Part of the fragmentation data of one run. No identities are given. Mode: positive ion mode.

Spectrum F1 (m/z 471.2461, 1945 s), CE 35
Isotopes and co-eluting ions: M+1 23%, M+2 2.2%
430.0050 100
217.9818 92
429.3703 18
177.0507 14
384.0204 8
428.0819 7
215.9684 4
195.0221 4
233.8823 4
425.0236 3
247.9411 2
415.2790 2
431.0594 2
261.7300 2
229.0946 2
243.0492 2
220.0889 2
299.2607 1
275.7307 1
261.0635 1

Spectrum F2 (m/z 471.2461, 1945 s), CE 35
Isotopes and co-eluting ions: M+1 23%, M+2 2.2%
431.0488 100
430.0716 81
218.0158 59
219.0823 25
447.2303 14
447.9339 14
177.0041 11
243.0430 10
229.2182 9
425.3272 8
429.4659 7
385.1817 4
242.0805 3
445.9995 3
285.1064 3
256.1594 3
230.1303 3
257.1132 3
220.1020 3
173.1283 3
177.9795 2
244.1122 2
201.0991 2
262.7046 2
248.0635 2
454.3781 2
413.0938 2
233.9045 2
270.1464 2
300.1282 2
313.1690 2
314.8253 2
453.3864 2
258.2408 1
214.7883 1
247.0458 1

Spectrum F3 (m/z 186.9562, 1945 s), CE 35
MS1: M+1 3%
145.9845 100
114.9860 31
124.9537 25
143.0777 23
97.0541 17
128.9746 9
163.9965 8
142.1629 2
138.1242 2
169.1397 1
135.9480 1
140.9525 1

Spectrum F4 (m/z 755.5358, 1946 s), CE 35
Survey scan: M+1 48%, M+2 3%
714.1160 100
695.8138 73
713.1651 29
696.4500 29
731.0350 17
716.5547 16
699.9344 15
444.0798 13
737.0571 12
735.3739 12
502.3633 11
671.8619 10
708.7652 10
699.2654 9
736.2773 9
709.6088 9
246.2443 8
611.3185 8
599.2054 8
443.3793 8
725.4152 6
417.4073 5
484.4250 5
673.3626 4
701.5769 3
676.9937 3
584.2086 3
704.2741 3
740.0327 3

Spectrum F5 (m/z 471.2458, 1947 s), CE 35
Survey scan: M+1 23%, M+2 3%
430.0477 100
217.9442 93
447.2670 36
429.4324 27
177.0864 15
384.0884 8
428.0330 6
431.0703 5
216.0473 4
195.0614 4
415.1736 3
445.3240 3
261.8028 2
233.8902 2
220.0922 2
425.1475 2
247.8579 2
275.7403 2
243.1992 2
229.0095 1
258.1173 1
455.9343 1
411.8857 1

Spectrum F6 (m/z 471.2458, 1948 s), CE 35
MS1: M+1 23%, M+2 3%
431.0764 100
430.0229 60
217.9763 56
448.5258 25
218.9969 21
229.0757 10
446.9029 9
385.1656 9
177.0489 9
425.2399 6
243.1564 4
313.7746 4
178.1145 4
299.2271 4
261.8221 3
383.9304 3
256.1615 3
173.0687 2
270.1982 2
426.2337 2
453.7547 2
194.9327 2
257.2151 2
244.0450 2
300.1735 2
262.7556 2
312.2927 2
248.9046 2
285.1249 2
230.1579 1
220.0513 1
445.4616 1
411.7509 1
261.1400 1
247.2553 1
248.0355 1

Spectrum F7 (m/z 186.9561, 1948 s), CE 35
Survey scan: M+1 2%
145.9283 100
115.0197 30
142.8907 24
124.9606 23
97.0752 18
129.0590 8
163.8730 7
159.1801 1
169.1124 1
135.9658 1
138.1113 1

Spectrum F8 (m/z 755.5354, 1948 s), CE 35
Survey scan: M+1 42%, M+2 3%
714.1234 100
713.4715 39
695.9653 32
731.3116 11
730.6580 11
709.3061 10
444.2778 9
736.7498 9
500.3083 9
650.8727 7
738.4053 6
737.4479 6
694.9084 3
734.5335 3
594.8389 3
442.0850 3
502.2584 3
626.0269 3
333.2209 2
429.7653 2
465.1185 1
726.9052 1

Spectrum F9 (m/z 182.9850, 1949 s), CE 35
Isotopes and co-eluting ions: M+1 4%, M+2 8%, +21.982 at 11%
141.9714 100
139.0233 11
123.1294 5
165.1486 4
138.0055 1

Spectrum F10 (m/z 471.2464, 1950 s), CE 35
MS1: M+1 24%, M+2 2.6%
429.9144 100
217.9750 75
447.7803 14
177.0031 12
447.0763 10
384.0381 7
446.2964 6
428.0234 5
430.9934 5
215.9686 4
195.0251 4
424.9929 3
247.7850 2
220.0458 2
445.0142 2
415.3445 2
455.9893 1
275.7220 1
233.9689 1
229.0842 1

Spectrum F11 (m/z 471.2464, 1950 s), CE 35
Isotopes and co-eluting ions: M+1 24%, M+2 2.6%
431.0450 100
217.9981 55
430.1867 43
219.0521 26
448.7114 18
177.0425 12
447.8509 11
446.6690 9
243.0899 5
425.1439 5
229.1295 5
416.1870 4
385.0952 3
178.0840 3
230.1206 3
426.1803 2
249.0235 2
194.9803 2
257.0984 2
463.3549 2
445.6905 2
384.2884 2
261.2650 2
172.9981 2
272.1308 2
220.1533 2
235.1591 2
413.1171 2
261.8875 2
201.1756 2
453.3624 2
228.1240 1
234.0926 1
271.1068 1
269.9438 1
220.9540 1

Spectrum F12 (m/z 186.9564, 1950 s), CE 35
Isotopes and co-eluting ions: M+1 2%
145.9638 100
115.1122 28
143.0220 22
124.9746 22
97.0242 16
128.9852 11
163.9730 9
142.1078 2
138.1448 2
169.1777 1
135.9014 1

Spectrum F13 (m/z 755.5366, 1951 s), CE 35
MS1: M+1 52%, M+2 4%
713.8863 100
696.0439 34
731.3175 17
737.0452 12
738.0954 12
734.8163 9
501.9434 9
742.6423 9
499.2633 6
441.4164 6
695.3662 6
649.2385 6
708.4151 5
553.2304 5
512.0475 5
654.2308 5
625.9288 4
714.5813 4
667.9686 3
691.2258 3
500.3112 3
709.0179 3
680.7601 3
385.3475 2
262.9838 2
732.5915 2
739.8843 2
507.4076 1
239.2540 1

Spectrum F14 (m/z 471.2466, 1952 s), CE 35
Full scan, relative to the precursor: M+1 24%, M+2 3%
429.9465 100
217.9691 79
447.3205 27
176.9932 12
384.2074 7
428.2690 5
445.8459 4
216.1386 3
194.9408 3
430.9836 3
415.2117 2
247.9688 2
219.9747 2
234.0603 2
229.0188 2
243.1041 2
261.9299 2
425.3086 1
456.1865 1

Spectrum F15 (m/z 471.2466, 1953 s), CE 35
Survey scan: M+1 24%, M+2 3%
431.0063 100
217.9389 45
430.1065 37
218.9250 25
448.5439 21
177.0812 10
447.6899 8
446.8085 8
243.0646 6
425.1163 5
178.0437 5
385.2139 5
426.1620 4
229.0102 3
220.0436 3
194.9570 3
445.7350 2
384.2558 2
299.1301 2
230.1311 2
242.2216 2
313.7066 2
261.2003 2
233.9991 2
340.6892 2
416.3031 2
248.8987 2
413.3046 2
315.1002 1
256.1739 1
205.9581 1
257.1246 1
173.0253 1
228.1736 1
247.9620 1
285.0850 1

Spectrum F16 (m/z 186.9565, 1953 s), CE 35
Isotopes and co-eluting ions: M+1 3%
145.9577 100
115.0484 29
142.9761 26
125.0247 22
97.0175 15
129.0081 9
163.9667 7
138.1124 2
177.1622 2
135.9753 2
169.1105 2

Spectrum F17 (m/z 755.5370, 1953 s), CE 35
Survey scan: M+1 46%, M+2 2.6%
713.9250 100
696.1456 28
731.1929 28
737.0796 11
711.1302 10
732.5920 7
678.2277 6
670.5674 6
695.0695 6
419.6823 6
629.0314 5
598.7317 4
331.3993 4
502.3580 4
682.1415 4
673.2126 3
503.7245 3
640.0497 3
705.1144 3
643.4185 2
719.9701 2
471.7565 2
508.4262 2
500.1223 1

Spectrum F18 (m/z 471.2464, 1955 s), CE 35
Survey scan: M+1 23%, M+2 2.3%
430.0488 100
217.9776 93
429.4153 21
446.9126 19
447.7774 15
177.0596 13
384.2340 6
216.0965 4
428.1310 4
195.0070 4
431.0464 3
220.1176 3
275.7026 2
425.0282 2
415.3235 2
233.9944 2
261.8976 2
247.8992 2
229.1408 1
456.0761 1
243.0888 1
424.3471 1
289.8004 1

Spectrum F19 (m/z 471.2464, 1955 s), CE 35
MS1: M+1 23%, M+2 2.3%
431.1523 100
430.1321 54
218.0301 44
219.0422 26
448.5286 24
447.2254 15
177.0563 10
229.1800 9
242.9086 9
300.8102 4
177.9879 4
425.7579 4
256.1122 3
447.8319 3
230.1469 3
425.0663 3
244.1439 3
220.1104 3
385.2744 3
257.1106 3
194.8769 2
453.5333 2
286.0663 2
326.2267 2
261.9033 2
299.1754 2
454.3844 2
173.0521 2
221.1045 2
340.2992 2
327.0172 2
345.6653 2
286.8918 2
348.2354 2
270.2829 2
258.1977 2

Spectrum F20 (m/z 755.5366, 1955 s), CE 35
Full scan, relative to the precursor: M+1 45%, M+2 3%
696.1927 100
714.1234 80
713.4424 78
737.3049 34
731.2426 33
668.3273 25
501.5483 23
746.4066 21
461.1071 20
398.2729 15
408.7883 14
697.5233 13
484.9064 12
695.2673 10
699.5681 10
709.7527 8
727.6361 7
673.3752 7
717.3712 7
606.4526 6
736.4658 4
719.7036 4
483.4315 3

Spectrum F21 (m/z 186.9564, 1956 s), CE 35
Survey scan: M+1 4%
145.9274 100
114.9824 29
142.9705 25
125.0653 25
97.0606 15
129.0532 8
163.9066 7
136.0466 2
138.0497 2
88.1191 2
141.0334 1
169.1444 1

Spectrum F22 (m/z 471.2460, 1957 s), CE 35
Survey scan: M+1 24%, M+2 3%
429.9060 100
217.9589 77
447.4953 22
176.9902 11
446.4524 8
384.0535 7
431.0590 6
427.9955 5
215.9588 4
195.0350 3
424.9986 3
220.0355 2
445.5199 2
233.8435 2
415.3219 2
444.4016 2
228.9921 1
243.1517 1
218.9399 1

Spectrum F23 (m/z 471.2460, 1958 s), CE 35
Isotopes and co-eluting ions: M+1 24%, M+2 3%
431.0363 100
430.1505 64
217.9418 46
448.5270 22
219.0167 20
229.0550 12
446.9160 11
177.0727 9
243.1436 8
425.0233 8
242.2659 5
429.4131 5
385.3086 5
416.3376 4
445.8404 3
178.0552 3
173.0988 3
326.3062 3
426.1167 3
244.0902 2
341.1176 2
270.2029 2
257.0950 2
453.4539 2
413.1953 2
271.0962 2
285.9975 2
313.2677 2
229.9590 2
299.1750 2
190.1421 2
196.1008 2
220.1030 2
256.1430 2
456.7329 1
281.2432 1

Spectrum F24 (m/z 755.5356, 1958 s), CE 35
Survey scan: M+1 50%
714.0248 100
695.8596 67
731.5086 23
732.4011 19
737.0909 17
712.9395 15
696.5278 12
728.8001 9
511.7901 6
304.6947 6
502.1531 6
461.0333 6
230.1528 6
694.5057 5
736.4277 5
622.1005 5
500.5066 5
469.1104 4
677.6644 4
503.4485 4
689.3069 3
699.4178 3
490.1830 3
693.2892 2
738.3577 2
654.3786 2
303.1030 2
477.2081 2
346.1511 2

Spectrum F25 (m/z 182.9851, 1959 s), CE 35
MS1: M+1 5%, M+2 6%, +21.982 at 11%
142.0051 100
139.0709 6
123.1027 4
165.1300 3
159.8210 2

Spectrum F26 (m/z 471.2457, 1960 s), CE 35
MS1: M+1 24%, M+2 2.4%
429.9340 100
217.9645 79
447.4265 28
177.0467 11
384.1053 7
427.9309 6
445.8620 4
216.0385 4
195.0481 4
430.9301 4
219.9525 2
424.9538 2
233.8119 2
247.8914 2
415.3066 2
229.0102 2
456.1377 2
444.8047 1
243.0686 1
308.2317 1

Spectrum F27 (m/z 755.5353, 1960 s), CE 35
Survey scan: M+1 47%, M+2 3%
714.0003 100
695.7961 54
444.0066 14
736.3759 13
737.1868 12
630.4031 10
696.5082 9
665.1161 8
699.4659 7
682.4736 6
718.9429 6
461.4670 6
639.9689 6
731.1569 5
285.2529 5
719.6671 4
618.3727 4
505.1310 4
714.6941 3
523.1978 2
501.7603 2
732.3123 2
503.4750 2
502.4041 2
597.4018 2
638.9307 2
553.3647 1
708.2889 1
242.7237 1
428.6767 1

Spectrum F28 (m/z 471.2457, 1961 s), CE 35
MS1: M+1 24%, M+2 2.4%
430.9917 100
217.9475 42
430.1064 29
219.0585 28
448.7410 17
447.8819 8
176.9727 6
385.1758 6
447.2634 6
229.1581 5
426.0221 4
424.9770 3
178.0764 3
243.0863 3
300.1411 3
416.2646 2
383.9579 2
446.2603 2
194.7716 2
247.8511 2
261.7130 2
455.2604 2
454.4564 2
196.0645 1
248.9004 1
220.2599 1
173.0113 1
412.8881 1
317.2274 1
188.1031 1

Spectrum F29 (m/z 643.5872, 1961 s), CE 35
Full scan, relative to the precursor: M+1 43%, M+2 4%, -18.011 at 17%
590.5059 100
266.8249 83
555.5536 68
599.6581 66
597.0663 49
531.4945 44
370.7737 41
607.4943 39
609.0776 36
627.0671 30
602.2131 28
397.4565 27
626.0678 26
476.4777 24
625.3773 24
598.2418 22
372.1840 19
452.2789 19
606.4654 18
487.5825 16
543.0245 13
190.9830 13
269.2558 12
360.8886 12
415.4559 11
369.2679 10

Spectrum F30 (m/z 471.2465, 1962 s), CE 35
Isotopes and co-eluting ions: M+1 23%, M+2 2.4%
430.0450 100
217.9651 90
447.5088 27
429.4418 26
176.9967 15
446.3766 10
384.1261 9
427.9729 7
216.1099 5
430.8894 4
194.9308 4
233.9927 3
220.0207 3
424.9473 3
445.3044 2
247.8631 2
261.9326 2
415.3424 2
229.0457 2
455.9577 2
243.1001 1
412.1368 1
424.2072 1
452.2244 1
261.1796 1
286.1066 1

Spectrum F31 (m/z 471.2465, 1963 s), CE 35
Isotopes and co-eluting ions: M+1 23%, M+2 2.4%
431.0966 100
429.9595 65
217.9551 57
448.5027 22
447.5413 19
219.0408 18
229.1320 11
242.9699 11
176.9888 8
425.0320 6
247.8398 5
446.3029 5
173.0268 4
255.9346 4
285.1687 4
244.1161 3
177.9918 3
426.0416 3
258.2311 3
271.0373 3
257.0011 3
261.8755 3
195.0491 3
187.9760 3
416.3435 3
220.1012 2
234.1137 2
384.2861 2
385.3933 2
230.0715 2
314.2872 2
313.1025 2
216.0482 2
221.1707 2
242.1801 2
340.2862 2

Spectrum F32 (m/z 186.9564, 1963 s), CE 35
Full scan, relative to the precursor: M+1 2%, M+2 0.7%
145.9902 100
125.1099 27
114.9805 26
143.1069 21
97.0848 16
129.0064 9
163.9624 9
177.2070 3
168.9669 3
138.1015 2
142.0768 2
136.0593 1
141.0811 1

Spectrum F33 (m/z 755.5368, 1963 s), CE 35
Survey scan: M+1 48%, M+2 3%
713.9406 100
695.9421 49
732.0816 19
554.5093 14
737.5615 14
699.0346 14
501.8989 12
736.6608 10
709.5056 10
732.8859 10
738.6766 10
743.7134 9
522.6177 9
500.3971 8
588.3935 8
710.3943 8
598.3915 7
444.4323 7
438.2583 7
745.8060 7
484.1229 6
602.1953 6
502.8022 4
681.5545 4
310.7213 4
465.1957 4
315.1071 3
641.2249 3
574.7658 3
714.8734 3
411.1983 2
609.6534 2
649.5114 2

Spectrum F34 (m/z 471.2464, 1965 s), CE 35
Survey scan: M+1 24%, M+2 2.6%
429.9242 100
218.0009 73
176.9616 11
446.6516 10
384.1283 6
428.0452 4
215.9890 4
430.9223 3
194.9382 3
445.4041 3
415.3062 2
220.0150 2
234.0474 2
262.0037 1
275.7607 1
261.2924 1

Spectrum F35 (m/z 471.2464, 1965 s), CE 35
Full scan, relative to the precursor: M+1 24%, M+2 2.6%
431.0505 100
430.1881 52
217.9541 50
218.9886 27
448.1697 22
177.0250 13
448.9315 11
385.2745 7
228.9807 6
243.1060 6
447.3299 4
178.0735 4
194.7958 4
247.8188 3
219.9598 3
234.8793 3
425.3159 3
327.2649 3
416.3080 2
299.1484 2
261.7514 2
413.1890 2
412.4377 2
173.1631 2
457.2088 2
230.1760 2
313.3350 2
303.6935 2
248.9789 2
220.9543 2
454.0481 2
233.9664 2
228.0832 1
275.9667 1
383.9941 1
316.8806 1

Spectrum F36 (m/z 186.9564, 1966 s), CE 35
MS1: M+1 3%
145.9825 100
115.0712 31
125.0694 24
143.0242 20
96.9800 17
128.9922 9
163.9952 8
177.2038 4
138.1743 2
159.1044 1
136.0848 1
141.0434 1

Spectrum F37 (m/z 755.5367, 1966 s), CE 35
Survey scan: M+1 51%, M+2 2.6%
713.9180 100
696.1324 82
736.8863 21
708.7173 21
461.2004 13
701.4984 12
698.7408 11
728.7413 10
585.2192 9
502.4142 9
753.3041 8
667.5583 7
730.6942 7
694.9235 6
443.0213 6
573.2110 5
425.3607 5
449.3464 5
273.1809 5
541.2925 5
671.3843 5
514.2379 5
714.7343 4
548.2419 4
353.2139 3
472.0710 2
386.1479 2
239.0208 2
444.2257 2
699.4631 2
499.9230 2
435.2812 2

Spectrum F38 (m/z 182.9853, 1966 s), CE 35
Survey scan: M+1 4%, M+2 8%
141.9669 100
139.0254 9
123.1506 4
165.0652 3
159.8092 2
138.0331 1

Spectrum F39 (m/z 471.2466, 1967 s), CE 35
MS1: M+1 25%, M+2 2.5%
430.0203 100
217.9762 93
447.3894 30
429.3609 19
177.0611 15
384.1870 7
445.9455 7
427.9991 6
215.9513 5
194.9716 3
431.0378 3
219.9407 3
415.3295 2
424.9479 2
247.8733 2
229.0806 2
444.9005 1
233.9633 1
289.7679 1
299.3661 1

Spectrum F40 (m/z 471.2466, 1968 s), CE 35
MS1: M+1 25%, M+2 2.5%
430.9875 100
429.9947 39
217.9769 37
218.9868 20
448.7065 19
447.8020 10
177.0284 7
229.0779 7
243.1428 7
446.7116 6
385.2054 4
178.0636 4
172.9987 3
445.4880 3
242.2742 2
425.8181 2
219.8831 2
244.1175 2
425.0581 2
416.2969 2
384.4751 2
271.3003 2
194.9582 2
228.0344 2
286.9824 2
257.1898 2
413.1395 1
234.9843 1
247.9043 1
313.3377 1
286.2089 1
373.2154 1
285.1910 1
261.9224 1
221.0607 1
248.8725 1

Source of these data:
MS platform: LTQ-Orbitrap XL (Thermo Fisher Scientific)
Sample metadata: blank injection
Project: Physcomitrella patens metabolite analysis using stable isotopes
